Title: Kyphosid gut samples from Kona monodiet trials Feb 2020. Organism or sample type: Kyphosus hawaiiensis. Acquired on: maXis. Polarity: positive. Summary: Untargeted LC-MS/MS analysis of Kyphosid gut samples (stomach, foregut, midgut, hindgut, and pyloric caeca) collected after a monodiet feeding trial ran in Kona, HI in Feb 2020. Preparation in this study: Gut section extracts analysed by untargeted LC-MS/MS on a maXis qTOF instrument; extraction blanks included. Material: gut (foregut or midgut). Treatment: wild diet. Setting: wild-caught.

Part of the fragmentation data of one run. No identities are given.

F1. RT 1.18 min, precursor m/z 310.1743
m/z (Th),height %
84.0707,22
86.0873,13
98.0520,18
110.0616,9
116.0631,26
129.0957,34
130.0793,23
136.0696,20
137.0385,22
147.1064,13
175.1151,10
185.0866,9
201.1179,8
213.0840,12
213.1194,100
214.1222,23
244.1171,8
244.1641,16

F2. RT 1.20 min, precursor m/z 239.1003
m/z (Th),height %
84.0717,13
86.0877,6
91.0450,14
95.0419,7
110.0621,6
116.0630,4
119.0419,36
120.0754,7
123.0377,30
129.0949,12
130.0805,9
136.0697,100
137.0724,8
147.0368,14
158.0862,6
165.0500,30
175.1158,5
182.0765,4

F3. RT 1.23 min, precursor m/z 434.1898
m/z (Th),height %
127.0798,23
129.0955,9
137.0395,9
159.0524,9
169.0926,64
183.1075,10
201.0664,28
235.0530,10
240.1674,8
272.1398,6
304.1124,7
306.1292,9
323.1537,23
374.1713,8
392.1770,13
416.1769,14
417.1687,7
434.1888,100

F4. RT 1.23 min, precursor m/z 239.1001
m/z (Th),height %
84.0711,13
86.0878,6
91.0456,16
102.0466,4
103.0461,3
119.0418,27
123.0370,33
129.0952,9
130.0801,6
136.0697,100
137.0715,10
147.0379,14
147.1087,4
158.0876,10
165.0494,40
166.0546,4
175.1135,9
182.0792,9

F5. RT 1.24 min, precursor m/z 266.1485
m/z (Th),height %
84.0338,5
84.0717,3
86.0868,6
97.0312,3
97.0558,3
110.0260,3
115.0155,3
116.0625,5
129.0957,4
130.0879,4
135.0239,19
136.0330,7
136.0683,3
139.0440,4
152.0510,100
153.0354,10
158.0882,4
175.1147,13

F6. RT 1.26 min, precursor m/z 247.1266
m/z (Th),height %
84.0350,100
84.0713,19
86.0870,10
103.0450,5
110.0624,5
112.0802,6
116.0639,9
118.0785,11
120.0744,9
129.0965,8
130.0433,14
130.0800,7
138.0862,10
156.0977,18
158.0871,15
175.1149,11
184.0927,53
230.1023,7

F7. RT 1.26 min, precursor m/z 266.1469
m/z (Th),height %
84.0344,16
84.0712,11
86.0867,19
110.0268,9
115.0780,6
116.0644,19
120.0732,19
129.0959,8
135.0240,15
136.0323,28
136.0692,11
139.0446,8
147.1074,7
152.0512,100
153.0351,19
158.0886,11
175.0387,8
175.1142,59

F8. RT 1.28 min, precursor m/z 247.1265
m/z (Th),height %
84.0348,100
84.0709,24
86.0874,8
102.0457,7
116.0632,8
118.0791,6
120.0722,17
129.0957,10
130.0425,22
130.0799,7
138.0864,6
156.0971,20
158.0870,7
175.1155,6
184.0918,60
185.0956,8
186.1088,5
230.1016,7

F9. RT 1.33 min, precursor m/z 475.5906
m/z (Th),height %
81.0237,15
84.0332,5
86.0868,8
112.0432,53
129.0942,9
136.0549,78
137.0559,6
152.0508,100
153.0519,6
161.0871,4
173.1242,6
185.0883,4
192.0721,6
201.1246,5
204.1002,5
215.1350,5
216.0845,21
332.0746,6

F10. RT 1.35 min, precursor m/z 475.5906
m/z (Th),height %
81.0224,16
112.0427,62
116.0618,6
129.0958,19
136.0560,97
137.0567,10
147.1078,7
152.0513,100
153.0358,10
161.0547,6
169.1277,5
173.0905,6
192.0714,11
202.0794,5
216.0845,23
217.0867,7
232.0792,8
332.0714,7

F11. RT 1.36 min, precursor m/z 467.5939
m/z (Th),height %
81.0231,10
112.0429,37
120.0729,3
129.0959,5
130.0789,4
136.0559,100
137.0569,9
152.0509,6
153.0318,3
157.0553,2
161.0559,3
166.0829,3
200.1392,3
213.0839,2
216.0850,23
217.0839,6
223.1540,3
273.1100,2

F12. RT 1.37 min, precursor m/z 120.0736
m/z (Th),height %
77.0285,41
78.0299,3
81.0254,3
91.0450,51
92.0483,6
93.0613,4
95.0408,8
102.0374,8
103.0459,100
104.0507,10
105.0361,7
117.0475,3
118.0581,10
120.0742,17

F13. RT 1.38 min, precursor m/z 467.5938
m/z (Th),height %
81.0237,7
110.0650,5
112.0435,44
113.0434,5
120.0747,10
129.0965,6
136.0550,100
137.0559,6
152.0503,8
166.0826,6
169.0927,3
182.0760,3
216.0849,27
217.0853,6
239.0987,3
286.1477,4

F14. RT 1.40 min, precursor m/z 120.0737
m/z (Th),height %
77.0284,34
91.0451,65
92.0487,7
93.0610,9
95.0408,14
96.0457,3
102.0382,13
103.0456,100
104.0498,14
105.0369,13
117.0501,3
118.0585,13
120.0741,22

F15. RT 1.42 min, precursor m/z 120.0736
m/z (Th),height %
77.0284,31
78.0326,3
81.0237,4
91.0453,48
92.0493,2
93.0484,3
93.0602,3
95.0408,10
102.0379,8
103.0457,100
104.0491,13
105.0369,14
106.0427,2
118.0583,9
120.0730,16

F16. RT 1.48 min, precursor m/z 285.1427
m/z (Th),height %
84.0718,7
86.0866,9
110.0610,6
116.0628,10
120.0741,16
129.0960,8
138.0484,11
175.1143,10
193.0929,6
195.0771,13
197.0893,100
198.0929,6
223.0662,6
224.1114,6
226.1270,14
241.0796,49
270.1178,15
285.1436,29

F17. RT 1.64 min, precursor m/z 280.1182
m/z (Th),height %
84.0329,9
84.0708,18
102.0480,6
103.0462,17
110.0617,16
115.0778,6
120.0737,100
121.0765,11
129.0948,18
130.0592,7
131.0504,6
132.0752,8
136.0698,15
150.0716,40
156.0721,9
166.0647,11
194.1130,8
234.1110,11

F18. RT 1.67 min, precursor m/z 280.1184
m/z (Th),height %
84.0714,24
86.0873,12
103.0464,13
110.0629,11
113.0634,11
120.0732,100
121.0770,8
129.0948,19
130.0585,13
130.0815,9
132.0762,9
137.0383,7
144.0751,7
150.0721,18
166.0688,14
175.1157,9
216.1003,7
234.1110,14

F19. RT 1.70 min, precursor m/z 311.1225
m/z (Th),height %
84.0340,16
84.0696,6
91.0438,5
119.0424,24
120.0742,9
123.0370,48
129.0942,7
130.0433,13
136.0693,100
137.0730,8
147.0378,33
147.1092,4
165.0493,59
166.0528,7
182.0771,18
202.0820,18
213.1208,7
248.0882,8

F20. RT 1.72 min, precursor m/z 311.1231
m/z (Th),height %
84.0356,31
84.0718,6
91.0462,5
110.0645,5
116.0636,6
119.0423,26
120.0734,10
123.0372,50
129.0968,7
130.0434,7
136.0697,100
137.0739,8
147.0388,28
165.0493,69
166.0526,5
182.0772,12
202.0832,18
213.1205,8

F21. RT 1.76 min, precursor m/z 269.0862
m/z (Th),height %
99.0358,2
110.0271,17
129.0973,2
135.0614,2
136.0073,15
136.0677,3
150.0741,2
153.0353,100
154.0189,12
154.0381,5

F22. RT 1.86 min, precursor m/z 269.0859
m/z (Th),height %
84.0708,2
99.0361,2
110.0272,20
112.0427,2
136.0086,11
136.0562,4
153.0353,100
154.0197,16

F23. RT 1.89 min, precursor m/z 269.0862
m/z (Th),height %
99.0347,3
110.0275,18
136.0079,13
153.0352,100
154.0191,13

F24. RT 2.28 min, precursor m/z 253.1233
m/z (Th),height %
84.0708,9
86.0872,7
91.0454,8
110.0633,20
120.0735,100
121.0769,9
129.0957,20
130.0791,13
136.0699,6
147.1087,12
156.0712,10
166.0816,8
207.1073,11

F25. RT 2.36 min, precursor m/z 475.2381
m/z (Th),height %
81.0239,6
86.0865,24
104.0436,5
112.0426,5
129.0937,5
134.0369,5
136.0555,100
137.0566,10
147.1109,6
148.0557,4
152.0528,16
185.1626,19
201.1201,4
215.1367,10
216.0845,13
217.0831,5
245.0737,28
246.0830,5

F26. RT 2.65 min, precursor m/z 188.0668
m/z (Th),height %
84.0722,6
91.0448,34
110.0625,5
115.0469,35
116.0501,4
117.0510,22
118.0581,100
119.0616,10
128.0606,5
142.0591,20
143.0670,89
144.0720,23
146.0535,35
170.0563,18

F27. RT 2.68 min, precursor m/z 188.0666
m/z (Th),height %
84.0703,2
91.0450,21
103.0457,3
115.0467,43
116.0511,6
117.0513,15
118.0578,100
119.0610,8
127.0465,3
141.0492,3
142.0590,27
143.0668,85
144.0738,25
145.0776,3
146.0541,32
147.0595,2
170.0550,12

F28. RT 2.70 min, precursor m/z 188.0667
m/z (Th),height %
91.0451,21
115.0467,36
116.0524,6
117.0511,18
118.0580,100
119.0608,9
128.0441,2
142.0593,23
143.0670,69
144.0740,26
145.0754,2
146.0541,29
147.0583,3
155.0555,3
170.0555,9

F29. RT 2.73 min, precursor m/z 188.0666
m/z (Th),height %
91.0449,23
115.0467,36
116.0523,7
117.0508,18
118.0579,100
119.0609,7
142.0593,24
143.0671,68
144.0738,23
145.0770,2
146.0542,26
147.0572,2
155.0555,4
170.0554,7

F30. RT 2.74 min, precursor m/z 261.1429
m/z (Th),height %
84.0347,100
84.0706,9
85.0366,4
86.0868,75
87.0895,8
102.0468,10
110.0632,7
120.0737,10
129.0954,13
130.0428,18
130.0803,10
132.0950,17
143.1106,5
156.0572,4
170.1125,21
198.1095,37
244.1171,10
259.1256,5

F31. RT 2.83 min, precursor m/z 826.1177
m/z (Th),height %
188.0667,33
189.0701,4
205.0936,14
206.0977,3
622.0294,100
623.0314,15
624.0340,2

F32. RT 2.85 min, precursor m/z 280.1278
m/z (Th),height %
84.0713,16
86.0876,5
87.0459,4
110.0621,10
120.0734,100
121.0766,4
128.0587,5
129.0961,13
130.0813,6
141.0986,5
147.1080,4
158.0861,4
166.0815,28
174.0565,4
177.0943,7
197.1003,4
223.1084,4
244.1612,5

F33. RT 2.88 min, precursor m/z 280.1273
m/z (Th),height %
84.0703,15
86.0867,8
88.0301,6
103.0473,9
110.0634,17
120.0737,100
121.0768,7
129.0949,12
130.0805,11
131.0438,4
166.0817,39
167.0842,4
173.0930,4
175.1151,5
177.0981,7
201.1207,4

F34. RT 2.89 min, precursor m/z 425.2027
m/z (Th),height %
81.0243,8
110.0637,8
112.0434,17
120.0739,14
129.0931,8
136.0556,100
137.0580,5
152.0510,23
175.1039,8
177.0969,6
178.0849,11
184.0682,6
188.0685,13
216.0835,11
223.1049,54
224.1089,11
251.1005,11
286.0832,6

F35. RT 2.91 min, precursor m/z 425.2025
m/z (Th),height %
81.0233,4
84.0715,4
110.0632,8
112.0427,26
120.0741,15
129.0968,9
135.0226,5
136.0558,100
137.0600,5
152.0503,25
161.0538,5
175.1039,5
178.0821,11
216.0853,12
223.1053,70
224.1078,10
235.1423,5
251.0984,8

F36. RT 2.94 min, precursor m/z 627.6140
m/z (Th),height %
81.0244,11
112.0423,51
136.0557,100
137.0559,8
152.0507,62
153.0541,5
161.0556,12
192.0723,8
213.0868,4
216.0854,65
217.0869,7
232.0827,5
305.0505,6
332.0801,4
445.1954,7
492.0681,12
624.0322,21
625.0354,7

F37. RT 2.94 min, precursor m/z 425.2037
m/z (Th),height %
81.0229,15
110.0634,12
112.0423,23
120.0738,10
129.0957,11
130.0817,6
136.0562,100
137.0579,5
152.0509,27
160.0717,5
175.1045,6
178.0832,11
216.0841,13
223.1040,88
224.1062,12
235.1369,4
251.0997,7
286.0833,6

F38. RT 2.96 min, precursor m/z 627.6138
m/z (Th),height %
81.0228,7
112.0430,47
135.0231,4
136.0555,100
152.0514,61
153.0535,7
161.0553,9
192.0725,8
216.0849,45
217.0868,7
232.0803,10
305.0513,4
332.0737,6
412.0417,4
445.1899,4
492.0716,4
624.0374,16
625.0395,12

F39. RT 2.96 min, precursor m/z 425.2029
m/z (Th),height %
81.0247,10
84.0710,13
110.0635,25
112.0426,20
120.0726,37
126.0580,10
127.0434,10
129.0590,10
129.0963,17
136.0581,100
137.0685,11
152.0511,61
166.0810,8
178.0815,13
216.0843,14
223.1047,100
224.1071,12
251.1004,13

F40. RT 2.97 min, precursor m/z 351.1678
m/z (Th),height %
84.0361,7
86.0877,12
120.0733,100
121.0765,6
129.0583,6
129.0961,22
133.0540,4
136.0698,6
141.0640,4
147.0695,6
156.0746,4
173.1239,14
175.1132,6
177.0977,56
178.1001,4
183.1129,4
189.0810,4
226.1179,4

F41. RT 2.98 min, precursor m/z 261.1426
m/z (Th),height %
84.0348,100
84.0715,7
86.0495,4
86.0871,68
102.0476,4
114.0473,6
120.0731,8
129.0946,7
130.0433,16
130.0796,6
132.0956,14
136.0699,4
142.0437,28
152.1021,7
169.0812,16
170.1122,6
198.1087,29
244.1152,8

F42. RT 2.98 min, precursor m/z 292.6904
m/z (Th),height %
84.0710,43
86.0869,100
120.0737,35
129.0956,92
130.0804,50
136.0560,59
141.0954,30
143.1113,13
147.1069,63
155.0758,15
158.0860,14
169.0927,12
173.0872,15
175.1154,14
185.1612,19
186.1197,28
187.1059,18
204.1315,93

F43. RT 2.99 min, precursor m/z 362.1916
m/z (Th),height %
84.0346,14
84.0713,9
101.0630,9
102.0466,23
110.0621,10
120.0744,9
129.0961,15
132.0949,15
140.0648,59
141.0635,12
158.0760,14
159.0721,13
168.0612,21
185.0876,22
197.1239,35
203.0990,100
231.0955,12
243.1314,19

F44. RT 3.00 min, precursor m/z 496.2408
m/z (Th),height %
81.0223,13
112.0428,30
116.0632,21
129.0956,30
136.0623,27
141.0951,51
152.0529,30
169.0932,74
185.0869,41
187.1040,40
213.0834,100
216.0884,13
266.1150,15
284.1210,16
284.1579,41
310.1385,25
311.1385,15
381.1764,20

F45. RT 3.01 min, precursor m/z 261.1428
m/z (Th),height %
84.0348,100
84.0712,8
86.0868,70
87.0908,3
102.0478,5
114.0476,5
120.0728,7
129.0962,4
130.0430,18
130.0802,3
132.0956,14
142.0438,25
152.1010,8
169.0817,12
170.1124,4
198.1086,22
199.1127,3
244.1147,11

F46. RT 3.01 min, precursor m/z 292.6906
m/z (Th),height %
84.0347,13
84.0713,43
86.0872,75
110.0638,15
120.0735,38
127.0791,10
129.0958,74
130.0802,38
136.0596,18
141.0960,22
147.1071,42
155.0756,15
169.0921,16
173.0864,11
175.1140,17
186.1188,13
187.1039,18
204.1311,100

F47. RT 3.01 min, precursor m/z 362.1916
m/z (Th),height %
84.0352,17
86.0867,20
101.0626,20
102.0466,31
110.0626,11
112.0682,10
129.0949,21
132.0960,20
140.0642,97
141.0626,12
158.0792,11
159.0713,21
168.0609,26
185.0871,21
197.1244,52
203.0990,100
231.0948,19
243.1325,28

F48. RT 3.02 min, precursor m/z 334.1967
m/z (Th),height %
84.0355,17
84.0710,15
86.0871,21
102.0466,58
112.0694,15
129.0956,22
130.0793,100
131.0829,9
132.0956,29
136.0702,11
155.0751,14
156.0697,9
157.0917,10
173.0874,33
175.1034,29
197.1247,20
233.1466,11
243.1299,15

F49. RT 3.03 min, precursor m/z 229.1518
m/z (Th),height %
84.0708,49
85.0759,8
86.0866,61
103.0459,15
110.0637,16
116.0633,100
117.0673,6
119.0420,7
120.0738,38
129.0950,21
130.0600,6
130.0833,16
132.0744,19
136.0670,6
147.1065,9
159.0866,17
170.0522,11
175.1145,7

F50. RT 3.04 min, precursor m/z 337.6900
m/z (Th),height %
84.0348,28
84.0708,46
86.0869,100
88.0295,15
102.0468,18
110.0633,23
120.0739,50
127.0430,18
129.0956,91
130.0799,64
136.0692,59
146.0549,18
147.1062,59
156.0735,15
158.0894,24
169.0555,29
173.0900,18
260.1946,15

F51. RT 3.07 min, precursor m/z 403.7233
m/z (Th),height %
84.0711,16
86.0864,12
102.0479,10
110.0628,10
116.0631,42
129.0952,100
141.0959,48
152.0510,10
157.1279,11
169.0918,53
175.1135,9
187.1042,24
199.1030,80
200.1352,21
201.0836,9
227.0999,17
284.1591,32
297.1898,22

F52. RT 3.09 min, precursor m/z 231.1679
m/z (Th),height %
84.0713,45
85.0742,9
86.0870,65
87.0903,7
103.0466,13
110.0657,12
116.0628,100
117.0679,8
120.0737,52
129.0947,20
130.0598,23
130.0792,28
132.0742,22
142.0567,7
147.1048,15
159.0865,26
170.0573,9
175.1138,8

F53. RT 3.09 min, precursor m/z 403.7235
m/z (Th),height %
84.0346,11
84.0713,22
86.0873,10
110.0643,10
116.0628,34
129.0958,100
130.0972,10
141.0964,45
169.0924,50
173.1234,11
175.1145,11
187.1046,25
199.1042,70
200.1365,26
201.0826,12
227.1008,17
284.1598,22
297.1898,15

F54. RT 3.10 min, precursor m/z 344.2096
m/z (Th),height %
84.0342,22
84.0712,39
86.0871,43
110.0648,23
119.0417,30
129.0950,54
130.0831,12
136.0694,100
140.0653,25
143.1128,12
147.1066,12
157.0909,13
158.0864,17
171.1082,17
173.1237,17
175.1144,42
183.1096,13
195.1095,14

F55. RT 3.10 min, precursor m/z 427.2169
m/z (Th),height %
84.0711,8
86.0880,11
110.0632,14
112.0422,8
120.0737,8
129.0949,36
130.0426,11
136.0566,29
144.0596,17
147.1074,13
152.0510,24
167.0759,8
185.0874,34
213.0835,21
215.1358,100
216.0868,9
216.1399,20
244.1253,8

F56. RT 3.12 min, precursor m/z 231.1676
m/z (Th),height %
84.0716,68
86.0867,62
87.0916,6
103.0464,8
110.0631,7
115.0490,8
116.0637,100
117.0507,9
120.0738,50
129.0952,34
130.0611,9
130.0801,20
132.0731,19
132.0958,6
142.0592,8
147.1078,7
159.0863,17
175.1155,8

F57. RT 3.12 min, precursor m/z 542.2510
m/z (Th),height %
102.0470,4
129.0961,8
136.0692,49
152.0510,9
173.0507,8
178.0812,11
201.1196,10
216.0917,4
223.1049,100
224.1078,13
234.1419,8
235.1429,6
251.1004,20
302.0992,9
345.1767,6
348.1198,5
362.2009,5
373.1354,7

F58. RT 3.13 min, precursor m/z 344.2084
m/z (Th),height %
84.0350,13
84.0715,23
86.0863,36
91.0455,18
102.0471,13
110.0630,29
113.0624,11
116.0638,20
119.0414,21
120.0734,16
129.0955,37
130.0814,17
136.0699,100
147.1069,18
158.0871,13
171.0720,12
175.1140,36
183.1093,10

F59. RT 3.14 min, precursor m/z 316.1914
m/z (Th),height %
84.0352,16
84.0709,14
86.0870,100
102.0458,13
110.0634,15
112.0786,11
116.0627,44
129.0954,28
130.0914,13
140.0646,13
154.0552,14
158.0873,34
175.1142,70
203.0994,30
213.0852,10
227.1004,12
231.0956,11
269.1222,13

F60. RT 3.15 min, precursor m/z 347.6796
m/z (Th),height %
84.0346,7
84.0712,6
86.0869,12
91.0451,16
102.0464,6
110.0626,8
119.0420,22
120.0737,7
129.0951,15
136.0695,100
137.0714,11
147.0388,8
156.1066,7
158.0867,13
175.1151,21
215.1355,8
216.0933,8
288.2016,8
